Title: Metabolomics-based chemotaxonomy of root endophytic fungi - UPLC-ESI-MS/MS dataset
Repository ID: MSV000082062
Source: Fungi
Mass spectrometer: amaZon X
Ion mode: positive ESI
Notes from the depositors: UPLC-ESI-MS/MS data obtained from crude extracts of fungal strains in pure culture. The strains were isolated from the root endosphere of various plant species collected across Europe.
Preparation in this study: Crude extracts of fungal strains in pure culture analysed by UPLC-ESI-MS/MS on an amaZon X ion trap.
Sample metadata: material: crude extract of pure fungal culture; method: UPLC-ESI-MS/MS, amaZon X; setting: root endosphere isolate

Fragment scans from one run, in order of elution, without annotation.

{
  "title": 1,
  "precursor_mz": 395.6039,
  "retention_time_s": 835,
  "peak_list": [[251.1877, 2242], [269.1636, 3992], [283.1915, 1274], [293.2306, 2412], [307.2250, 2168], [311.2115, 10000], [312.2281, 1194], [325.2374, 1659], [377.2757, 9121], [378.3164, 2407]]
}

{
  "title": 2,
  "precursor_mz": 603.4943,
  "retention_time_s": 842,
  "peak_list": [[239.0617, 150], [265.0881, 112], [410.3480, 141], [483.3700, 10000], [484.3690, 3298], [485.4072, 606], [499.3245, 380], [515.2096, 171], [523.3712, 2039], [524.3041, 489]]
}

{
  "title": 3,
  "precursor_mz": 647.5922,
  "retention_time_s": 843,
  "peak_list": [[329.1505, 353], [347.1552, 248], [385.2043, 319], [441.3033, 1400], [527.3685, 10000], [528.3582, 3503], [529.4166, 737], [567.2834, 850], [568.3077, 387], [591.3265, 848]]
}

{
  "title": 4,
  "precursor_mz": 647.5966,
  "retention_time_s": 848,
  "peak_list": [[385.1509, 199], [441.2815, 767], [442.2705, 187], [527.3568, 10000], [528.3635, 3926], [529.4056, 792], [567.3506, 1367], [568.2803, 551], [591.2949, 369], [645.4261, 233]]
}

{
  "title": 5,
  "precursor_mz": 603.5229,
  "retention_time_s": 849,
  "peak_list": [[424.3804, 422], [483.3681, 10000], [484.3182, 2778], [485.3277, 459], [499.3606, 385], [523.3422, 3054], [524.2726, 632], [558.2889, 304], [584.5281, 299], [585.4170, 392]]
}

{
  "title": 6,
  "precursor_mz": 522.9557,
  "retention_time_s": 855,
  "peak_list": [[268.3071, 1526], [283.0946, 1771], [298.3115, 10000], [299.3395, 1558], [463.2599, 1653], [477.3810, 1433], [482.1021, 1240], [504.4036, 2346], [505.3243, 1621], [506.4969, 1052]]
}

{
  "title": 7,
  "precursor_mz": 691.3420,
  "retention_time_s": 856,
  "peak_list": [[309.1008, 147], [527.4410, 175], [571.4014, 10000], [572.3633, 4316], [573.3765, 978], [587.4374, 151], [611.3369, 513], [612.3804, 217], [669.8712, 110], [689.4417, 983]]
}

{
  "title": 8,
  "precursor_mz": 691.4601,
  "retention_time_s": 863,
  "peak_list": [[353.1663, 135], [399.2243, 157], [527.3647, 206], [571.3928, 10000], [572.3732, 5244], [573.4062, 945], [604.2504, 284], [611.2850, 306], [612.2663, 156], [689.3917, 2568]]
}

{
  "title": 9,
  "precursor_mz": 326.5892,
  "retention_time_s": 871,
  "peak_list": [[145.0806, 163], [184.1797, 458], [186.2230, 10000], [187.2372, 1504], [232.8867, 168], [238.9840, 163], [239.2473, 193], [241.2410, 204], [284.2673, 179], [290.1537, 224]]
}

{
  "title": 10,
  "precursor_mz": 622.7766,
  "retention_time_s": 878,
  "peak_list": [[283.1458, 988], [327.1604, 1350], [396.3213, 3494], [397.3557, 1344], [575.4594, 2148], [576.4731, 1030], [579.2781, 2612], [579.5078, 1367], [604.4246, 10000], [605.4244, 3821]]
}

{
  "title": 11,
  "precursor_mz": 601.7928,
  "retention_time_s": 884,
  "peak_list": [[265.2361, 10000], [415.2059, 8363], [463.2717, 7306], [475.2269, 7172], [527.5753, 5446], [557.3138, 5232], [582.3499, 6873], [583.2542, 6209], [584.2645, 7899], [585.4130, 7498]]
}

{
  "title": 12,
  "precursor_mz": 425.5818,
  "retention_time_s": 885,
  "peak_list": [[244.2205, 6367], [275.1012, 3101], [366.2587, 3345], [380.1870, 4014], [389.2963, 4180], [406.0932, 3066], [406.2878, 2827], [406.9181, 3665], [407.2501, 10000], [408.1869, 3447]]
}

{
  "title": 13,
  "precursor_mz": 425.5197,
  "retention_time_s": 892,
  "peak_list": [[173.1827, 2136], [239.0709, 2228], [244.2763, 5264], [284.3325, 2002], [365.1801, 2111], [379.3051, 3364], [406.2832, 3103], [406.7961, 2321], [407.2701, 10000], [408.2634, 2452]]
}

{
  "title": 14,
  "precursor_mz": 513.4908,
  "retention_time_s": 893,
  "peak_list": [[283.1925, 2130], [327.1544, 1565], [350.0830, 1919], [376.0818, 2142], [378.0575, 1445], [387.9971, 2489], [390.0115, 3279], [478.2235, 2825], [496.2261, 10000], [497.2198, 1583]]
}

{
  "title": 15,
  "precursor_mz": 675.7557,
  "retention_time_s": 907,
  "peak_list": [[389.1507, 5938], [390.1558, 1348], [419.0893, 6703], [420.0875, 1512], [541.2946, 10000], [542.2543, 1944], [657.3738, 2477], [658.3764, 2838], [673.3992, 1285], [673.6923, 992]]
}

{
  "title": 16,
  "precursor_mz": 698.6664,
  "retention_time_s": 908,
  "peak_list": [[385.2688, 4172], [386.3003, 1198], [501.3015, 10000], [502.3044, 3530], [503.3459, 428], [519.2977, 6348], [520.2822, 2076], [533.1586, 651], [653.3446, 3879], [654.2410, 2219]]
}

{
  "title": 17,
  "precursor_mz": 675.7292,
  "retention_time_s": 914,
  "peak_list": [[263.0730, 1527], [419.1612, 7165], [420.1798, 1359], [541.3176, 10000], [542.2761, 3739], [670.9196, 1317], [671.4955, 1035], [672.7330, 2268], [673.0613, 2317], [673.4083, 5712]]
}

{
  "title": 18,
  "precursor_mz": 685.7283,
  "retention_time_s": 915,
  "peak_list": [[407.1156, 4412], [515.2982, 3650], [592.2101, 4558], [640.2930, 6162], [672.7130, 3765], [680.4376, 3557], [681.3417, 6484], [681.6253, 6064], [681.9015, 8589], [683.3460, 10000]]
}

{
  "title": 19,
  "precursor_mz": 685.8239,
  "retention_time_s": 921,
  "peak_list": [[384.1467, 6966], [455.2720, 5384], [465.1847, 5384], [545.0847, 6386], [557.9280, 10000], [565.7751, 8115], [640.2092, 4871], [642.3034, 6719], [645.5543, 9753], [683.3667, 6096]]
}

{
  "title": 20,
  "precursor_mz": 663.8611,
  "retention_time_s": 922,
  "peak_list": [[495.2120, 964], [496.2927, 352], [497.2314, 133], [551.2994, 4968], [552.2717, 2227], [553.1951, 230], [607.3137, 10000], [608.3201, 3623], [609.3177, 830]]
}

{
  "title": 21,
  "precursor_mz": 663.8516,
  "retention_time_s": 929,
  "peak_list": [[495.2563, 1538], [496.2542, 491], [497.2743, 115], [551.3177, 6597], [552.2777, 2573], [553.3280, 448], [607.3571, 10000], [608.2884, 3948], [609.3397, 550]]
}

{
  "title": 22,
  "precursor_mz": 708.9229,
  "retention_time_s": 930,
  "peak_list": [[551.3287, 181], [607.3217, 2512], [608.3593, 1267], [609.3528, 179], [663.3686, 10000], [664.3470, 4592], [665.3940, 563], [706.7520, 108], [707.0790, 232], [707.3972, 133]]
}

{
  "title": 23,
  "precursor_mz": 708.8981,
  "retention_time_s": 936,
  "peak_list": [[551.2824, 199], [607.3499, 2705], [608.3303, 990], [609.4050, 136], [663.4051, 10000], [664.3636, 4648], [665.3106, 537], [703.2030, 176], [706.7187, 206], [707.0870, 199]]
}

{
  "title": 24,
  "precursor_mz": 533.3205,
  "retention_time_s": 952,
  "peak_list": [[195.1249, 663], [207.1024, 526], [253.1729, 7622], [254.1865, 1432], [339.3342, 424], [471.3449, 4045], [487.2741, 562], [489.3571, 438], [513.4407, 341], [531.3399, 10000]]
}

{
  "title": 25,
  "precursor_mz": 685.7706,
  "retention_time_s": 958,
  "peak_list": [[247.1240, 591], [429.2614, 2396], [430.2724, 1130], [640.3362, 810], [654.4479, 10000], [655.4601, 2866], [668.5056, 717], [680.3348, 498], [682.7867, 497], [683.3455, 1810]]
}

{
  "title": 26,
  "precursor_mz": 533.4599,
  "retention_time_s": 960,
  "peak_list": [[253.1500, 10000], [408.2705, 2078], [471.4166, 2411], [487.2820, 6327], [488.1893, 2108], [489.3009, 2898], [514.4054, 1776], [515.3151, 5501], [516.3428, 1752], [531.3655, 4146]]
}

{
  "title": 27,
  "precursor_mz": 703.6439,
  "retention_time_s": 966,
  "peak_list": [[389.1628, 9052], [390.1292, 2632], [419.1991, 4933], [420.1615, 3010], [569.3016, 10000], [570.3236, 5518], [571.3669, 1947], [684.5089, 1569], [685.3475, 4168], [701.4907, 4491]]
}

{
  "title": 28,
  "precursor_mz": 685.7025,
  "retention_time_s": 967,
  "peak_list": [[640.3521, 486], [654.4464, 10000], [655.4591, 1420], [666.3838, 219], [681.1666, 260], [682.1047, 389], [682.4029, 435], [682.7026, 825], [683.0618, 1240], [683.4315, 971]]
}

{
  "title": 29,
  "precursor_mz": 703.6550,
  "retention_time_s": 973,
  "peak_list": [[389.2103, 1494], [420.2028, 1658], [569.3820, 1566], [570.3496, 1526], [673.8718, 1725], [686.5742, 1521], [697.0826, 1560], [699.4307, 1898], [701.4675, 10000], [701.8248, 3030]]
}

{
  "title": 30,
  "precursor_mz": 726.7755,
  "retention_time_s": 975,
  "peak_list": [[413.4468, 3738], [529.3788, 9756], [547.2390, 5107], [548.4056, 2216], [561.2322, 1770], [681.3738, 10000], [682.3425, 6416], [707.2153, 1952], [724.4211, 3442], [725.0678, 1807]]
}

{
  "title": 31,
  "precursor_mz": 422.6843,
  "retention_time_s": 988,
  "peak_list": [[134.1073, 5552], [148.1159, 1169], [195.1463, 936], [296.2106, 1744], [322.2338, 1382], [336.2741, 10000], [337.2701, 5479], [338.2534, 1114], [350.3014, 1173], [351.2675, 897]]
}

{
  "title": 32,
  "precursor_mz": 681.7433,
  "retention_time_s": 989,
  "peak_list": [[356.0251, 1985], [474.3033, 1625], [543.3427, 5557], [545.3624, 3779], [561.2827, 10000], [562.3635, 1780], [597.3008, 1819], [662.4731, 1771], [663.3726, 6406], [679.3815, 6396]]
}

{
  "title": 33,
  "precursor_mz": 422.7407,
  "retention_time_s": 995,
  "peak_list": [[134.0881, 2108], [135.1376, 294], [148.1052, 1364], [296.1659, 467], [322.2728, 877], [336.2517, 10000], [337.2454, 3792], [338.2457, 829], [350.2028, 616], [351.2539, 573]]
}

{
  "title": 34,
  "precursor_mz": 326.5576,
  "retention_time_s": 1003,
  "peak_list": [[158.0810, 151], [186.2000, 10000], [242.8037, 158], [254.2718, 134], [265.1444, 147], [271.0844, 169], [284.3118, 178], [307.3213, 176], [308.3488, 112], [309.2095, 203]]
}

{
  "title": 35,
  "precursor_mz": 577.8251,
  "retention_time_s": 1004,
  "peak_list": [[277.2162, 2733], [319.2488, 3754], [337.2244, 2973], [501.4006, 2672], [531.2479, 4103], [542.5479, 3272], [543.0059, 2688], [559.2585, 10000], [561.4122, 5785], [575.4055, 8970]]
}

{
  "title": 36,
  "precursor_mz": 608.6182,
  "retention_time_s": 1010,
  "peak_list": [[227.1104, 3132], [341.0535, 3193], [342.2562, 3560], [552.2181, 3362], [588.5114, 2710], [589.3766, 3767], [604.3309, 3877], [605.2799, 5234], [605.4496, 3093], [606.5151, 10000]]
}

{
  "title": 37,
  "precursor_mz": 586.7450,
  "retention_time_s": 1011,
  "peak_list": [[474.3351, 6245], [475.3058, 1978], [476.3412, 392], [530.3392, 10000], [531.3315, 4106], [532.3188, 518]]
}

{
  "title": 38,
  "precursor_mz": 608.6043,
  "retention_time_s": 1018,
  "peak_list": [[340.2163, 6089], [342.2157, 3245], [354.9894, 3689], [356.2288, 2566], [397.3694, 2654], [551.2544, 2837], [588.4452, 5044], [589.3570, 3452], [590.3633, 3408], [606.4523, 10000]]
}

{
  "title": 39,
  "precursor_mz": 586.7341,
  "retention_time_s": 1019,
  "peak_list": [[375.3803, 136], [474.3137, 5005], [474.8895, 159], [475.2713, 1749], [476.3224, 551], [530.3509, 10000], [531.3303, 3359], [532.2794, 465], [568.4843, 154], [584.8960, 123]]
}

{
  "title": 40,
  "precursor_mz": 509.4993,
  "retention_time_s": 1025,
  "peak_list": [[239.2240, 1606], [241.1935, 975], [253.1742, 10000], [254.1465, 2102], [256.1834, 1425], [257.1907, 763], [283.1309, 3074], [465.2041, 854], [490.3833, 1317], [507.2620, 736]]
}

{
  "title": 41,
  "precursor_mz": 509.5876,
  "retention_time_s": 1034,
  "peak_list": [[239.1390, 4473], [240.1734, 1594], [253.1268, 3374], [256.1420, 3154], [283.1374, 10000], [284.1140, 1675], [463.2876, 1608], [465.2763, 2399], [491.3907, 1271], [493.2732, 1165]]
}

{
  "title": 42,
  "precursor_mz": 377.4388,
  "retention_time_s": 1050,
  "peak_list": [[157.0771, 2235], [183.0591, 908], [185.0603, 1030], [197.0587, 1087], [251.1282, 3865], [253.1251, 1731], [283.1846, 1107], [293.1979, 10000], [307.2197, 869], [321.2309, 947]]
}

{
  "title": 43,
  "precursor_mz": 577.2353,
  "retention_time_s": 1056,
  "peak_list": [[247.1787, 855], [254.0843, 985], [265.1982, 1497], [266.1709, 1068], [415.8656, 818], [531.2970, 3064], [532.3190, 1350], [535.4645, 1041], [560.6381, 858], [575.3389, 10000]]
}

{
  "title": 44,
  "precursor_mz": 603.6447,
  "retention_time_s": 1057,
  "peak_list": [[265.2328, 7446], [319.2034, 2605], [321.2788, 3787], [323.2018, 10000], [352.3058, 4019], [378.4525, 3022], [529.5309, 2690], [577.9509, 3083], [580.9961, 2651], [595.2733, 3369]]
}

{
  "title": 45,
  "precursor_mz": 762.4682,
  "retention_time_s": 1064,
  "peak_list": [[575.5487, 147], [575.7804, 116], [577.4746, 10000], [577.7111, 1021], [578.4419, 3716]]
}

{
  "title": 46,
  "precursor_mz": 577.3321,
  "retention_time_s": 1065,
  "peak_list": [[239.1521, 2347], [247.1595, 2649], [265.2764, 8223], [298.1160, 2457], [313.2296, 1847], [319.2007, 1968], [517.5303, 1819], [557.2078, 1667], [559.2021, 2098], [575.3037, 10000]]
}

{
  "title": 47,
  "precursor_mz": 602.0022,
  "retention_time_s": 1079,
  "peak_list": [[247.2431, 4343], [263.2495, 4861], [265.2320, 10000], [319.2913, 6436], [339.2693, 4075], [527.4228, 4119], [545.4806, 5928], [559.5580, 3555], [579.6486, 4995], [584.4956, 5635]]
}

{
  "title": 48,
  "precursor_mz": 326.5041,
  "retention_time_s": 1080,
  "peak_list": [[165.0214, 372], [186.2349, 10000], [204.9282, 393], [213.1781, 340], [241.2653, 524], [263.0844, 598], [295.8889, 390], [299.7093, 448], [302.6680, 430], [304.1300, 366]]
}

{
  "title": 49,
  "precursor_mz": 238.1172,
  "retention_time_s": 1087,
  "peak_list": [[118.0352, 836], [133.0844, 387], [191.9709, 1052], [206.0832, 10000], [207.0628, 896], [213.8757, 457], [217.9039, 984], [218.9286, 1122], [228.9311, 397], [235.9292, 515]]
}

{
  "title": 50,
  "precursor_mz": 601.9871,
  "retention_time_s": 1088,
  "peak_list": [[265.2159, 8989], [339.3049, 5127], [549.1175, 8398], [555.1783, 5107], [561.1346, 6504], [572.5293, 5674], [572.8256, 7227], [583.7242, 7339], [593.5266, 10000], [595.5226, 5767]]
}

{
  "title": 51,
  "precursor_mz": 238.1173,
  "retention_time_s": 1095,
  "peak_list": [[174.9784, 427], [190.0276, 539], [191.9681, 1355], [196.0559, 463], [206.0447, 10000], [207.1698, 588], [216.9579, 904], [217.9279, 2155], [218.9427, 776], [235.9927, 1429]]
}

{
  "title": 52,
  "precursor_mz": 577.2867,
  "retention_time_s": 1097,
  "peak_list": [[265.2162, 2764], [433.0999, 3342], [479.2043, 10000], [519.6927, 3391], [531.7811, 6973], [550.4375, 3181], [553.6504, 4309], [554.1619, 2544], [554.7679, 4397], [555.5812, 2603]]
}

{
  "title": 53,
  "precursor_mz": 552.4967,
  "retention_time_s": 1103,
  "peak_list": [[361.9050, 10000], [362.8613, 1503], [471.6679, 1366], [490.8621, 1069], [491.2921, 1310], [491.6801, 1536], [492.1344, 1087], [493.5067, 1387], [523.5569, 1388], [523.9838, 1191]]
}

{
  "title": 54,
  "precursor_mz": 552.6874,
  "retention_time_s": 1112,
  "peak_list": [[359.9038, 1713], [361.8982, 10000], [362.8797, 1616], [455.1949, 1178], [491.1453, 1594], [492.0648, 1340], [492.9631, 1615], [523.2518, 1454], [523.6415, 1175], [524.0021, 1168]]
}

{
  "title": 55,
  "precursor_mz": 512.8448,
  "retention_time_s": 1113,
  "peak_list": [[435.2895, 4170], [455.2466, 10000], [471.7226, 4082], [485.7880, 6221], [487.1462, 4932], [488.1792, 4363], [490.3391, 5293], [490.8889, 8315], [491.5262, 6211], [494.8539, 4675]]
}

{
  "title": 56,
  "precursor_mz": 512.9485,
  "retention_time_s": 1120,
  "peak_list": [[455.2032, 10000], [467.9193, 5669], [485.6983, 5190], [486.6526, 8916], [491.1501, 5659], [491.4962, 6851], [492.1369, 6069], [492.7291, 6748], [493.8779, 5688], [496.6594, 6401]]
}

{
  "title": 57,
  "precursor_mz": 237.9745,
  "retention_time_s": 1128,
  "peak_list": [[117.9820, 2067], [167.1157, 539], [190.9993, 870], [192.0733, 1265], [193.0057, 916], [206.0451, 10000], [206.9989, 603], [213.7948, 896], [217.9473, 3989], [235.9130, 3896]]
}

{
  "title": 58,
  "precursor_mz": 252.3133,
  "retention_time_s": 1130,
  "peak_list": [[157.8805, 2256], [187.9661, 4421], [188.8654, 3357], [190.8676, 2134], [205.9809, 10000], [206.9900, 6064], [210.0186, 3667], [223.8829, 3904], [233.0143, 7178], [234.9933, 7256]]
}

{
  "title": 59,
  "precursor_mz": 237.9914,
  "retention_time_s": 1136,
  "peak_list": [[118.1373, 468], [157.9281, 461], [191.0100, 1039], [192.0455, 1224], [192.9451, 501], [206.0798, 10000], [217.9384, 1974], [219.1348, 748], [219.8588, 513], [235.9150, 1639]]
}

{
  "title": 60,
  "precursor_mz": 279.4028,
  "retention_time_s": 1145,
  "peak_list": [[131.0843, 1375], [150.0529, 1152], [158.9594, 1519], [161.1478, 1147], [178.0869, 1411], [180.0204, 10000], [181.0423, 1266], [219.0294, 6255], [254.7722, 1519], [255.8654, 1174]]
}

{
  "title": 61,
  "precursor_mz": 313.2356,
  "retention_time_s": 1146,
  "peak_list": [[103.1205, 4961], [137.1213, 5356], [151.0474, 4688], [191.1655, 7065], [221.1193, 4128], [236.0848, 3013], [239.1483, 10000], [257.1518, 7075], [270.8027, 3281], [292.7718, 3330]]
}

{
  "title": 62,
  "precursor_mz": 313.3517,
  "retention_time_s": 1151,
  "peak_list": [[107.1460, 1567], [109.1266, 10000], [110.9182, 1737], [112.8972, 1991], [123.1375, 5229], [136.9991, 2189], [165.0277, 4121], [240.9293, 6997], [257.2072, 9062], [286.9805, 2332]]
}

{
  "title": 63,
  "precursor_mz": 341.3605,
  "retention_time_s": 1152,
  "peak_list": [[111.1484, 6494], [125.1540, 6592], [267.0224, 5918], [281.1157, 7910], [281.9331, 5566], [285.2866, 10000], [286.2719, 5371], [295.8658, 7642], [299.2111, 5547], [332.6780, 4634]]
}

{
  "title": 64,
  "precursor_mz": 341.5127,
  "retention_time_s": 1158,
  "peak_list": [[117.0226, 3425], [139.1852, 3301], [145.1027, 6758], [165.2094, 4646], [187.1780, 3074], [267.1475, 5308], [268.2476, 5210], [285.3040, 10000], [296.1728, 4417], [325.8666, 5459]]
}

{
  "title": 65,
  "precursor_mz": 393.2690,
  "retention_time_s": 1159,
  "peak_list": [[211.1696, 3696], [215.1671, 2590], [249.1049, 3599], [251.2417, 4004], [268.1714, 10000], [297.1791, 3079], [335.2347, 4602], [352.1112, 3420], [362.1805, 3538], [377.3233, 2651]]
}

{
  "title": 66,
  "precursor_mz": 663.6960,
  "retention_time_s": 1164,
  "peak_list": [[495.2231, 1033], [496.2569, 876], [551.2585, 6426], [551.6858, 377], [552.2694, 2815], [602.2808, 502], [607.2925, 10000], [608.3123, 3804], [609.3154, 916], [621.7094, 370]]
}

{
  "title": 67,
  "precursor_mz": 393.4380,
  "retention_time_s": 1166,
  "peak_list": [[211.0826, 3970], [267.1312, 4172], [268.1297, 10000], [269.2032, 6724], [331.0223, 3850], [335.3296, 5698], [348.8575, 3879], [352.2365, 3220], [375.2898, 4224], [382.3048, 3184]]
}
